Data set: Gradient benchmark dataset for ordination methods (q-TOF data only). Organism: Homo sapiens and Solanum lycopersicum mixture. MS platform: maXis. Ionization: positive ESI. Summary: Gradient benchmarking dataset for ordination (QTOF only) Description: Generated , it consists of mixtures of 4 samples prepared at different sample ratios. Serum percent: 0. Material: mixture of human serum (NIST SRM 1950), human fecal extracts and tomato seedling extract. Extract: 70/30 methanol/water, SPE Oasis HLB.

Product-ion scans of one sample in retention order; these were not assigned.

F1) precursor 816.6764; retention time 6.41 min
255.2106	100
239.2354	48
161.1325	47
798.6155	38
799.6186	20
173.1353	20
147.1158	18
135.1165	18
229.1389	16
489.3590	14
256.2178	13
335.2575	13
383.2764	13
337.2720	12

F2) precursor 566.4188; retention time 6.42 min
165.0917	100
427.3568	12
166.0958	11
205.1230	7
151.0764	4
428.3578	4
177.0907	4
191.1082	3
179.1071	3
426.3528	3

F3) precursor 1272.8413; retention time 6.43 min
416.3503	100
401.2922	63
398.3487	48
255.2104	45
417.3657	29
816.6201	27
402.2990	24
155.0710	24
239.2328	22
256.2036	20
380.3330	19
817.6370	19
383.2902	18
673.5102	18

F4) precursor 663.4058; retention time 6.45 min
491.2577	100
413.1732	61
622.0155	58
492.2687	29
414.1871	27
135.1151	25
491.2189	24
659.9719	20
549.1605	20
229.1475	18
361.2508	18
307.2201	17
159.1172	17

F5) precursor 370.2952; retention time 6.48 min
121.0638	100
103.0539	10
123.1170	10
147.1138	8
247.9358	8
93.0690	8
229.9210	7
135.1157	7
271.9364	7
309.9523	7
97.1039	6
265.9465	6
312.9432	6
233.0679	6

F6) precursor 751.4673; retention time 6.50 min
473.2030	100
749.4020	76
519.2947	60
255.1211	43
520.2945	39
474.2047	27
315.6954	25
261.2279	24
129.0550	22
321.2452	21
353.1614	18
361.2318	18
748.4274	16
507.4512	16

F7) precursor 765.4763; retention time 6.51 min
763.4172	100
663.3764	79
491.2563	76
492.2683	38
519.2946	37
515.2468	35
516.2686	31
165.0758	27
93.0659	27
339.2213	27
301.1564	23
297.1732	22
664.3826	21
307.2273	20

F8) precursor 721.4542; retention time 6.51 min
493.2809	100
719.3918	54
718.4031	30
149.0026	27
469.2059	27
719.4727	24
185.1390	23
233.1861	23
495.2934	23
321.2512	22
293.1305	22
491.2671	21
350.2777	20
161.1282	20

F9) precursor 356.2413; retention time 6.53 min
135.0440	100
131.0487	23
107.0488	16
173.0558	11
103.0531	10
185.0962	8
144.0596	7
161.0608	7
146.0614	6
157.0637	6
185.0571	6
187.0754	6
136.0443	6
129.1101	5

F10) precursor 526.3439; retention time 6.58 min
341.3061	100
155.0117	23
342.3077	22
354.3004	11
173.0208	10
98.9849	10
106.0497	9
343.3097	6
267.2690	5
123.1130	4
88.0413	4
260.0515	4
184.0720	3
245.1519	3

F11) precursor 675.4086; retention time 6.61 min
491.2653	100
307.2277	66
227.1363	60
515.3372	59
173.0940	59
301.0929	48
659.3915	46
425.1863	46
125.0582	42
239.1527	36
163.1134	35
173.1311	34
452.2864	34
211.1320	34

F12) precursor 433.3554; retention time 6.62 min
273.2217	100
161.1325	62
255.2113	56
274.2252	25
159.1204	13
147.1154	12
162.1366	11
357.2771	10
415.3182	9
256.2194	9
145.1024	9
133.1019	8
213.1616	6
416.3259	6

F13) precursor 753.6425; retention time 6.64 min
359.2947	100
360.2983	28
341.2843	19
195.1387	15
323.2734	14
149.1331	13
249.1858	11
163.1481	10
263.2011	10
177.1636	9
209.1545	9
135.1167	8
223.1696	7
181.1225	6

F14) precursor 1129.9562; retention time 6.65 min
359.2948	100
360.2985	24
341.2842	14
323.2732	5
342.2879	4
195.1386	4
249.1857	3
209.1539	3
263.2019	3
223.1702	3
361.3020	3
149.1325	3
245.2270	3
163.1481	2

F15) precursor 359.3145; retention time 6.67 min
135.1166	100
149.1324	71
121.1010	59
109.1008	55
107.0849	51
95.0851	41
163.1482	34
133.1004	31
195.1376	28
189.1643	26
161.1323	25
177.1272	23
119.0859	23
93.0679	21

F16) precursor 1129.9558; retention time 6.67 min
359.2944	100
360.2980	25
341.2844	15
323.2736	5
195.1381	4
342.2881	4
249.1855	3
209.1542	3
149.1322	3
223.1696	3
263.2010	3
245.2268	3
361.3005	3
163.1477	3

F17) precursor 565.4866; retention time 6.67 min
359.2951	100
149.1322	41
195.1387	28
135.1164	26
323.2744	25
360.2988	23
163.1481	23
341.2826	22
209.1542	18
263.2022	18
121.1009	15
181.1219	14
249.1864	13
235.1682	13

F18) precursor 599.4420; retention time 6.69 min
221.1540	100
165.0915	68
203.1431	34
247.1701	19
147.0810	12
145.0996	12
222.1567	12
287.2002	11
171.1156	10
121.1007	9
211.1472	9
391.2649	9
185.1339	9
157.0999	9

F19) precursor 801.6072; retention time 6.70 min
313.2729	100
169.0269	73
407.2561	20
314.2823	18
313.2254	10
112.9976	9
187.0415	7
168.9976	6
315.2815	6
257.2483	5
451.2759	5
359.2971	5
408.2622	5
314.2364	4

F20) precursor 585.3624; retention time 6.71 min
341.3039	100
267.2689	58
342.3079	25
285.2804	20
109.1005	14
249.2616	10
268.2736	10
123.1179	10
95.0844	9
111.1158	7
250.2627	5
558.0139	5
359.3127	4
97.0990	4

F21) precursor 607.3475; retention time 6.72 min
381.2963	100
382.2989	21
249.0037	17
230.9937	14
341.0521	9
229.1547	9
115.0369	7
383.3016	5
156.0434	5
424.3035	4
323.0315	4
212.9777	4
331.1603	3
359.0482	3

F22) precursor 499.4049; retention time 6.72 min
451.2764	100
469.3678	83
433.2639	71
497.3571	47
184.0733	45
470.3686	29
415.1775	26
155.0103	24
218.9958	24
236.9996	22
355.2188	21
187.1506	21
481.3332	20
221.0128	20

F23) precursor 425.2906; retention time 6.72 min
112.9995	100
169.0267	94
313.2738	76
314.2747	26
187.0345	6
135.1192	5
171.0289	4
239.2449	4
115.0036	4
131.0881	4
215.1786	4
409.2739	4
185.1346	4
149.0952	3

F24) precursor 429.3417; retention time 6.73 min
149.0964	100
151.0752	79
115.0358	69
299.2380	62
173.1363	50
105.0704	36
413.3040	30
133.1031	28
159.1145	28
395.3007	24
145.1005	24
169.0271	21
185.1296	21
147.1158	19

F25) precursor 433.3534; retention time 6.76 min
273.2217	100
255.2120	93
147.1165	30
274.2253	22
161.1340	22
256.2142	16
173.1328	13
415.3228	12
121.1016	12
159.1166	11
107.0831	10
145.1023	10
151.0733	9
287.2018	8

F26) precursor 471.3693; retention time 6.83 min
321.2744	100
203.1075	44
148.0732	31
95.0506	30
140.0679	28
337.2078	27
127.0369	25
156.9639	25
163.1535	24
392.1615	24
81.0677	24
339.2169	23
147.1155	23
451.2349	23

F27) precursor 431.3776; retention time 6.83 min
151.0755	100
289.2144	82
161.1339	53
191.1068	36
253.1948	30
271.2057	28
152.0799	20
290.2170	19
255.2057	15
205.1221	14
105.0686	12
273.2230	9
147.1167	9
179.1085	9

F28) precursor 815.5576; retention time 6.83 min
552.5413	100
184.0723	56
553.5394	41
471.3590	37
736.9753	35
482.3514	34
813.4158	29

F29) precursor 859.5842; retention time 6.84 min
335.2521	100
519.3802	81
208.0749	79
434.3230	78
801.5135	76

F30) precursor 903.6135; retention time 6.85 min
472.3338	100
845.5079	89
99.0797	75
645.4261	74
456.1483	71
292.2316	68

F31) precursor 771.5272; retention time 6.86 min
397.2715	100
184.0719	41
415.2861	39
502.3751	33
167.0679	32
339.2275	31
608.4229	28
323.2351	23
623.4102	23
768.5379	23
417.2990	23
280.0456	21

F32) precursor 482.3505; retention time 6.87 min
341.3076	100
342.3095	38
310.3137	30
386.8870	10
173.1320	9
155.0081	9
97.1005	9
95.0831	9
121.1034	8
185.1318	8
123.1161	8
187.1482	8
198.0491	8
310.2781	7

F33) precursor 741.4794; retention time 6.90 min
579.3298	100
335.2547	91
581.4150	81
321.2102	78
580.3304	65
582.4451	59
683.4273	53
197.1302	50
184.0712	48
579.3705	48
340.2213	46
526.2284	46
270.1818	44
93.0734	42

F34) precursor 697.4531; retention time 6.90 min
449.2614	100
450.2694	87
367.1744	68
639.4002	59
477.2238	58
451.2661	57
611.3041	57
337.2057	52
335.2536	51
147.1169	48
319.1910	47
476.1115	46
121.0977	45
292.1433	43

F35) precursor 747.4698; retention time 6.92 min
357.2787	100
519.2926	63
339.2672	28
469.2035	23
375.2890	19
358.2803	12
520.3016	10
321.2550	7
135.1165	6
161.1327	6
147.1172	5
175.1431	5
229.1591	5
251.1233	4

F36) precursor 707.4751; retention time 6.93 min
211.1329	100
335.2592	87
193.1218	53
545.3854	35
267.1574	30
285.1688	21
689.4291	20
429.2123	19
546.3828	18
261.2227	17
157.0972	14
175.1127	13
336.2593	12
212.1391	11

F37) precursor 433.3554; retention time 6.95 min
255.2112	100
273.2227	64
256.2130	25
161.1325	17
147.1157	14
274.2263	14
415.3224	8
357.2801	8
151.0754	8
159.1168	7
173.1319	5
199.1491	3
201.1639	3
175.1466	3

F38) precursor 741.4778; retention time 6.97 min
683.4349	100
337.2670	56
363.2485	49
684.4526	49
449.2631	45
335.2594	42
581.4184	38
357.2747	37
411.2472	36
299.1270	35
369.1986	33
184.0839	32

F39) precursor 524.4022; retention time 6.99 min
184.0737	100
104.1070	15
185.0766	4
124.9996	4
506.3568	3
341.3036	3
258.1127	2

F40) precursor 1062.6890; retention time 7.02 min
622.0289	100
429.1933	47
485.1793	42
987.2053	36
554.2746	35
135.1172	35
639.3661	35
625.2808	34
171.0085	33
571.1953	33

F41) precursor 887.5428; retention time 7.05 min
631.2639	100
313.2656	88
285.0963	63
468.3795	59
339.2150	58
659.3723	58
175.1111	50
725.4517	50
726.4536	50
333.1501	49
276.2502	45
395.2942	43
169.0170	42
497.2962	39

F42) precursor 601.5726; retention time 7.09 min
265.2529	100
247.2424	77
283.2633	63
149.1325	21
266.2565	20
163.1480	19
153.1274	18
135.1163	18
177.1640	17
167.1430	17
248.2459	16
181.1588	16
139.1113	16
195.1744	15

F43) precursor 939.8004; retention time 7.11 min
639.4867	100
357.2319	47
640.4902	37
375.2427	20
339.2209	11
358.2351	8
641.4922	8
376.2459	4
340.2255	2

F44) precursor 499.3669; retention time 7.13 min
335.2586	100
481.3341	33
336.2546	20
482.3290	18
317.2524	12
318.2421	11
480.3253	8
195.0967	8
497.3723	8
294.3184	8
357.2342	7
148.9976	6
497.3237	6
375.2009	6

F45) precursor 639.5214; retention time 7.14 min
357.2302	100
339.2216	69
375.2415	36
358.2350	18
340.2260	13
321.2099	8
376.2479	6
377.2441	3
380.2444	3
341.2265	3
322.2128	2

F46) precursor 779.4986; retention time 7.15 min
519.2916	100
663.3723	87
501.2333	74
283.1518	45
520.2955	45
284.1610	20
664.3769	20
477.2348	17
502.2471	17
483.2244	14
375.1934	14
481.3700	13
617.4020	13
307.2198	13

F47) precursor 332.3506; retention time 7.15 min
240.2692	100
91.0533	39
241.2728	18
119.0842	11
330.3343	10
212.2375	6
120.0891	5
242.2724	5
191.1064	3
105.0367	3
92.0372	3

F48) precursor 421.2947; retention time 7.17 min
155.0116	100
183.0438	47
98.9830	42
419.2794	21
339.2243	18
159.1188	7
304.1874	6
137.0613	6
165.0959	6
303.1989	6
321.2128	6
119.0849	5
357.2282	5
419.2471	5

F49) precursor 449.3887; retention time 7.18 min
151.0750	100
191.1063	37
169.0257	18
205.1229	16
177.0927	15
165.0896	15
112.9991	13
339.2937	12
152.0757	11
151.1532	8
303.1885	7
304.1865	6
132.0696	6
124.0832	6

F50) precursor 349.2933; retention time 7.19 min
179.1433	100
180.1477	16
123.0791	11
109.0659	5
193.1561	4
110.0702	3
135.0816	2

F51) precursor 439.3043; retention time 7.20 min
313.2740	100
155.0097	69
183.0415	61
98.9825	31
127.0165	19
314.2753	15
201.0526	9
317.1790	7
95.0849	6
109.1031	5
156.0134	4
184.0463	3
116.9915	3
335.1826	3

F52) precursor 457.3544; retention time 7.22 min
165.0903	100
321.2783	47
137.0576	44
313.2772	41
218.9927	32
155.0152	21
455.3229	21
199.0713	20
183.0426	17
149.1029	16
177.0904	16
339.2192	16
318.9984	14
121.1026	13

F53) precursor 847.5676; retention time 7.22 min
845.4843	100
844.4835	73
519.3007	68
520.2918	66
333.1562	64
457.3279	60
301.1352	59
177.0871	45
415.1941	39
437.1777	39
242.9527	37
569.3116	35
309.1758	34
155.0755	33

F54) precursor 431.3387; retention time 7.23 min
289.2168	100
161.1323	87
177.0916	48
271.2054	44
253.1947	21
290.2157	15
162.1364	10
211.1450	10
254.1973	9
150.0674	9
157.1019	8
247.0812	8
272.2073	7
119.0823	7

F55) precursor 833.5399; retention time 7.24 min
491.2626	100
583.3129	30
831.4804	30
365.2159	27
313.2719	19
483.3465	16
492.2726	16
184.0805	15
273.1779	14
745.3723	13
477.2372	12
95.0531	12
485.1718	12
291.2054	11

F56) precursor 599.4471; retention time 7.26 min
221.1557	100
165.0906	72
203.1430	27
157.1007	21
222.1575	21
183.1181	19
167.1072	18
171.1172	16
145.0999	15
211.1492	14
287.2020	14
121.1021	12
173.1316	11
185.1324	11

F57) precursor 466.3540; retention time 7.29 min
294.3156	100
312.3258	27
295.3215	24
165.0899	11
155.0116	9
313.3263	6
296.3210	5
463.3162	5
149.0953	4
392.2937	4
464.2945	4
189.0060	3
448.3203	3
147.1172	3

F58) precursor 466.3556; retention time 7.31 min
294.3160	100
295.3192	21
312.3277	20
313.3274	6
165.0940	6
155.0091	4
392.2934	4
448.3165	3
98.9850	2

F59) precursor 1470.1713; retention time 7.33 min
280.1306	100
254.1141	40
120.0798	28
455.1859	26
425.1865	25
341.1476	25
133.0598	23
263.1023	23
427.1983	22
365.1472	21
267.1510	20
813.3331	19
295.1456	18
155.0695	18

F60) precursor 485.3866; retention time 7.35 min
321.2766	100
188.0727	22
322.2827	21
119.0794	16
145.1016	15
170.9819	13
483.2438	11
186.0648	10
483.3509	9

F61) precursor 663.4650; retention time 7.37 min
622.0255	100
605.4243	91
121.1019	54
307.2214	30
109.1002	26
166.0948	26
149.1361	25
269.1719	24
575.2611	24
261.1913	23
93.0332	22
607.4231	21
101.0214	21
147.1204	21

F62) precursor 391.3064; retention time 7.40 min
137.0590	100
177.0918	86
165.0910	22
191.1071	18
109.0649	10
163.0753	9
138.0624	9
178.0964	9
205.1197	5
225.0422	4
95.0848	4
192.1103	4
344.2654	3
193.1181	3

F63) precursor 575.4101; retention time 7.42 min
517.3706	100
518.3743	49
337.2060	25
193.1164	20
199.0334	18
193.0830	18
355.2123	17

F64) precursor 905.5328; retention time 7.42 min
681.3452	100
443.3392	46
335.2599	40
743.4438	37
339.2885	35
627.2634	33
682.3372	26
724.3580	20
744.4528	19
848.5079	19
861.4274	19
484.3486	18

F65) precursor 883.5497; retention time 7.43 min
335.2580	100
541.3867	90
281.1757	74
542.3921	43
207.1363	35
336.2622	33
261.2210	14
171.1138	14
147.1144	11
161.1331	11
282.1756	9
107.0875	7
543.3821	6
208.1403	4

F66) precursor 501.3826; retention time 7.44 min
499.3411	100
287.1174	45
385.1876	45
397.0803	43
349.1664	42
368.1864	41
161.0153	40
192.1138	39
185.1302	35
483.3446	35
261.9305	33
398.9943	33
275.0796	32
247.0857	30

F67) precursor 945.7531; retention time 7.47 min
484.3524	100
485.3594	85
486.3628	19
483.3432	8
483.2525	4
321.2408	4
321.2769	3
485.2502	3
484.2350	3
622.0231	3
349.2370	3
487.3596	2
587.4720	2
173.1357	2

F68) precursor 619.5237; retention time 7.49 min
321.2407	100
540.0061	27
322.2438	21
477.9906	10
558.0171	9
475.9939	6
393.9710	6
455.9879	5
413.9788	4
415.9723	4
331.9541	3
323.2497	2
351.9606	2
289.9434	2

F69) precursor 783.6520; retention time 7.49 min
485.3601	100
484.3531	39
486.3636	38
487.3691	5
483.3450	4
321.2778	4
487.2810	2
184.0755	2

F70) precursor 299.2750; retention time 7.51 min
95.0851	100
123.1166	72
109.1009	68
141.1276	58
107.0849	57
81.0698	40
133.1003	39
91.0535	36
105.0692	35
119.0870	26
245.2278	23
79.0544	19
135.1168	19
183.1774	17

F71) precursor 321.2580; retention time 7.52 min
217.1096	100
215.0956	94
235.1252	88
207.0943	86
261.1040	84
231.1218	81
95.0887	74
235.0972	70
245.1463	69
165.1009	67
261.0766	64
263.1642	64
138.0587	62
176.0648	62

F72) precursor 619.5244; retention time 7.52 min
321.2404	100
322.2438	20
540.0078	3
323.2466	2

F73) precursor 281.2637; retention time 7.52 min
95.0850	100
105.0704	78
109.0996	72
81.0698	53
107.0846	52
91.0544	47
119.0852	33
123.1162	28
93.0699	24
133.1015	24
121.1028	23
147.1169	16
135.1188	16
109.0607	12

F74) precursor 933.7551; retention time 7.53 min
635.4551	100
636.4586	38
355.2158	30
373.2268	17
637.4601	8
356.2215	5
337.2048	4
374.2306	3

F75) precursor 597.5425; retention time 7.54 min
299.2581	100
141.1270	31
253.2525	21
281.2480	21
300.2622	20
263.2377	19
245.2266	12
123.1163	8
254.2546	6
235.2415	6
109.1016	5
97.1016	5
179.1434	5
111.1154	5

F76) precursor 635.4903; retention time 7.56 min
355.2164	100
373.2282	44
356.2202	20
374.2299	17
337.2065	17
321.2408	10
357.2223	6
355.1744	6
371.1833	5
329.2067	4
337.1080	4
338.2075	4
378.2326	4
335.2559	3

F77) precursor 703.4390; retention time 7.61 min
491.2618	100
453.2110	59
454.2195	29
492.2701	28
701.4514	18
235.1281	16
243.0838	15
307.2265	13
184.0788	13
485.3870	13
269.1752	12
701.3779	12
97.0317	12
95.0863	10

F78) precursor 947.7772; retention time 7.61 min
484.3533	100
485.3592	90
486.3630	21
483.3449	3
487.3662	3
321.2817	3

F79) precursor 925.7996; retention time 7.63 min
165.0919	100
445.3691	26
485.3627	11
921.9916	10
166.0944	9
427.3604	8
484.3395	7
461.2583	6
465.2876	5
446.3775	5
205.1228	5
923.0389	5
165.0508	4
464.3205	4

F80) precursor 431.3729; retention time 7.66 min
151.0745	100
177.0924	32
203.1095	27
191.1077	21
152.0809	19
165.0913	16
161.1017	10
217.1141	9
95.0845	8
135.1162	7
271.1797	7
273.2164	7
189.1278	7
123.0817	7

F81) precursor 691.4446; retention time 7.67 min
519.2977	100
413.1765	35
335.2675	22
479.0421	19
520.3001	19
265.1952	18
149.1331	18
184.0746	17
622.0277	16
391.1960	15
602.0247	15
321.2361	15
540.0105	13
156.0804	12

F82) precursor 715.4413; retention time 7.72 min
491.2650	100
465.2129	42
492.2723	27
307.2255	27
466.2227	25
553.3212	22
441.2078	18
285.0999	16
143.0568	15
306.2737	15
354.1858	14
93.0729	14
243.0829	13

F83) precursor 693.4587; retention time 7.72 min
691.4000	100
281.1762	29
307.2271	22
413.1785	22
513.3650	17
207.1397	17
519.2919	15
147.1158	12
171.1154	12
514.3573	12
105.0697	8
233.1933	8
215.1800	7
109.0988	7

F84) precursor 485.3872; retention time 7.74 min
321.2794	100
322.2825	28
148.9945	7
176.9837	6
483.3651	5
187.0670	4
103.0562	4
339.2845	4
323.2902	4
217.9866	4
167.0979	4

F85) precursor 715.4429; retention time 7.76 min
491.2617	100
465.2095	38
492.2697	22
247.1308	13
466.2163	9
307.2313	9
469.2779	5
243.0882	5
308.2260	5
553.3479	5
97.0294	4
91.0545	4
127.0387	4
299.1229	4

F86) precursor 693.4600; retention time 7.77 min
307.2271	100
513.3563	62
281.1753	41
207.1386	27
308.2304	26
171.1174	24
514.3622	23
691.4006	22
147.1175	16
189.1273	13
215.1796	11
121.1001	11
233.1917	11
161.1307	10

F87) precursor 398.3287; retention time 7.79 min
121.0646	100
103.0548	15
93.0716	13
133.9754	11
122.0688	11
115.9631	10
148.9623	10
317.1967	9
311.9532	8
337.2181	7
165.0890	6
116.9709	6
247.9378	6
105.0699	4

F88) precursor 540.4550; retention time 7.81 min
340.3216	100
283.2623	42
341.3257	27
123.1163	13
284.2692	10
256.2622	7
102.0908	5
366.3340	4
300.2859	4
295.2095	3
246.1357	3
225.0428	3
299.0688	3
367.3489	3

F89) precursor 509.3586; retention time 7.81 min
245.0483	100
165.0908	79
205.1227	45
285.0784	30
206.1273	14
246.0540	13
187.1122	9
166.0981	7
159.1203	7
256.2658	5
177.0827	5
283.2712	5
247.0453	5
190.1129	4

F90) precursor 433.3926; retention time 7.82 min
151.0753	100
191.1069	17
152.0774	12
205.1217	10
177.0938	5
137.0602	4
206.1290	4
165.0896	3
192.1095	3
152.0551	3
217.1239	3
135.0788	2
193.1203	2
175.0766	2

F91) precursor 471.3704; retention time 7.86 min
321.2767	100
213.0908	25
151.0733	24
469.3321	16
262.0641	16
225.0741	15
322.2828	13
159.1128	13
301.2697	12
169.0647	11
243.0573	11
319.2519	11
177.0908	10
